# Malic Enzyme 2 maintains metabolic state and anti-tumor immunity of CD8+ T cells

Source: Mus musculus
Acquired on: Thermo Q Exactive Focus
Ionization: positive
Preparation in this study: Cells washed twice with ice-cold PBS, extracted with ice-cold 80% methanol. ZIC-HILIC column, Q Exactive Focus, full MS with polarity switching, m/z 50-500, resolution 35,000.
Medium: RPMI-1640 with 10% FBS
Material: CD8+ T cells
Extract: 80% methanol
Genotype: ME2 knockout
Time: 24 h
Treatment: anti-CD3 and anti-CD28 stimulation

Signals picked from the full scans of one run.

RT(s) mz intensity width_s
24 104.107 1.4e6 19
34 104.107 1.3e6 9
58 104.107 1.5e6 18
66 104.107 1.6e6 8
71 104.107 1.4e6 5
77 104.107 1.6e6 23
97 104.107 1.7e6 10
112 104.107 1.7e6 7
115 104.107 1.6e6 7
115 88.076 1.1e6 7
118 107.967 7.9e5 22
119 491.292 3.7e5 6
121 492.324 5.9e5 7
121 339.157 3.8e5 5
121 396.104 3.4e5 23
121 497.279 2.7e5 5
121 412.078 1.2e5 5
122 475.297 1.1e6 7
122 599.263 4.7e5 5
122 419.234 1.8e5 7
122 694.138 1.5e5 8
122 533.349 1.2e5 5
123 327.100 5.5e5 7
123 284.189 4.4e5 6
123 584.397 2.3e5 5
123 487.297 2.2e5 7
123 567.371 1.6e5 5
123 615.237 1.6e5 5
123 301.215 1.6e5 5
123 352.153 1.5e5 7
123 589.353 1.2e5 5
123 594.308 1.2e5 5
124 504.323 2.9e5 9
124 358.241 2.1e5 6
124 619.614 1.2e5 11
125 371.162 4.4e5 7
125 385.178 2.9e5 8
125 344.225 2.3e5 6
125 330.210 2.2e5 6
125 675.676 1.7e5 12
125 349.180 1.4e5 6
125 416.267 1.3e5 5
125 335.165 1.2e5 6
125 645.284 1.2e5 6
125 659.300 1.2e5 6
126 357.147 5.2e5 6
127 460.294 1.6e5 6
127 343.131 1.4e5 6
127 380.337 1.2e5 9
128 104.107 1.7e6 18
128 424.363 1.6e5 6
129 233.915 5.1e5 14
129 123.964 1.3e5 41
130 324.846 3.6e5 9
130 385.274 2.5e5 8
130 468.389 1.6e5 6
130 326.844 1.5e5 10
130 413.778 1.4e5 8
130 252.939 1.2e5 7
130 250.941 1.2e5 8
131 340.215 9.1e5 6
131 345.170 4.1e5 6
131 367.152 3.8e5 6
131 322.847 2.5e5 9
131 361.274 2.3e5 10
131 387.289 1.4e5 10
131 389.305 1.2e5 19
131 512.416 1.5e5 6
131 152.948 1.4e5 13
132 556.442 1.2e5 7
133 121.966 2.7e5 83
133 239.001 2.1e5 17
134 281.048 2.0e5 17
135 80.948 1.2e5 20
136 206.875 1.2e5 5
136 208.872 1.2e5 5
137 88.076 1.1e6 20
138 355.063 1.4e6 5
138 377.045 2.0e5 5
138 611.465 1.3e5 6
140 655.491 1.3e5 6
142 685.435 8.4e5 6
142 73.717 5.1e5 3
142 818.541 4.2e5 8
142 801.552 3.6e5 5
142 615.368 2.6e5 5
142 934.640 1.9e5 7
142 781.572 1.6e5 5
142 632.394 1.4e5 5
142 679.364 1.4e5 5
142 698.499 1.2e5 5
143 536.165 1.9e6 7
143 721.507 1.6e6 7
143 621.310 1.2e6 7
143 638.336 5.3e5 6
143 708.511 5.2e5 7
143 475.345 3.2e5 7
143 586.438 2.7e5 7
143 670.468 2.4e5 7
143 515.338 1.7e5 6
143 653.441 1.5e5 6
143 75.609 1.4e5 7
143 73.717 7.1e5 5
143 607.391 6.9e5 6
143 608.394 4.4e5 6
143 740.546 3.8e5 8
143 610.184 3.7e5 33
143 475.297 3.5e5 9
143 553.389 3.3e5 6
143 73.829 3.2e5 6
143 701.408 2.4e5 7
143 337.274 2.1e5 9
143 72.704 1.3e5 5
143 859.568 1.3e5 6
144 104.107 2.5e6 4
144 531.408 2.1e6 6
144 454.292 1.5e6 5
144 465.370 1.3e6 5
144 121.028 1.1e6 7
144 261.148 1.0e6 5
144 86.096 7.3e5 113
144 819.517 6.6e5 5
144 407.367 6.4e5 6
144 335.106 5.6e5 5
144 89.283 4.4e5 5
144 190.050 3.9e5 5
144 478.352 3.1e5 5
144 490.389 3.1e5 5
144 231.210 3.1e5 5
144 495.268 3.0e5 5
144 217.195 2.8e5 9
144 88.732 2.8e5 5
144 548.300 2.5e5 5
144 599.503 2.4e5 9
144 97.821 2.4e5 5
144 431.178 2.2e5 5
144 177.164 2.2e5 10
144 70.812 2.1e5 5
144 551.329 2.0e5 7
144 89.394 2.0e5 4
144 490.344 1.9e5 4
144 623.386 1.9e5 6
144 488.446 1.8e5 4
144 581.243 1.8e5 5
144 659.287 1.5e5 8
144 195.174 1.5e5 8
144 303.268 1.4e5 5
144 788.543 1.3e5 5
144 639.496 1.3e5 5
144 768.577 1.3e5 6
144 271.242 1.1e5 4
144 371.315 1.1e5 7
145 436.342 2.2e6 6
145 71.086 2.2e6 5
145 167.034 2.1e6 5
145 113.132 1.7e6 6
145 473.317 1.4e6 5
145 531.274 6.5e5 5
145 191.179 6.1e5 5
145 501.441 4.7e5 6
145 285.257 2.8e5 8
145 481.344 2.0e5 5
145 498.243 1.8e5 4
145 189.164 1.7e5 4
145 407.385 1.5e5 4
145 371.101 1.5e5 6
145 487.334 1.3e5 4
145 464.373 1.2e5 5
146 474.312 8.6e5 5
146 429.372 4.8e5 5
146 497.396 4.4e5 5
146 492.441 2.9e5 5
146 484.189 2.6e5 4
146 634.540 2.5e5 6
146 674.462 2.0e5 4
146 392.313 1.5e5 4
146 691.417 1.4e5 4
146 520.435 1.3e5 5
147 484.415 2.4e5 7
147 750.600 2.4e5 4
147 127.112 1.6e5 6
147 340.357 1.5e5 5
148 443.388 2.3e6 10
148 360.323 1.0e6 5
148 301.141 6.4e5 6
148 205.086 4.8e5 24
148 897.548 4.4e5 6
148 433.177 3.7e5 5
148 294.206 2.9e5 6
148 221.175 2.4e5 5
148 327.078 1.8e5 5
148 728.618 1.3e5 7
149 675.676 2.4e6 5
149 254.211 2.2e6 6
149 250.177 1.9e6 6
149 892.591 1.9e6 5
149 723.661 1.6e6 5
149 109.101 1.5e6 7
149 776.603 1.5e6 6
149 424.282 1.2e6 6
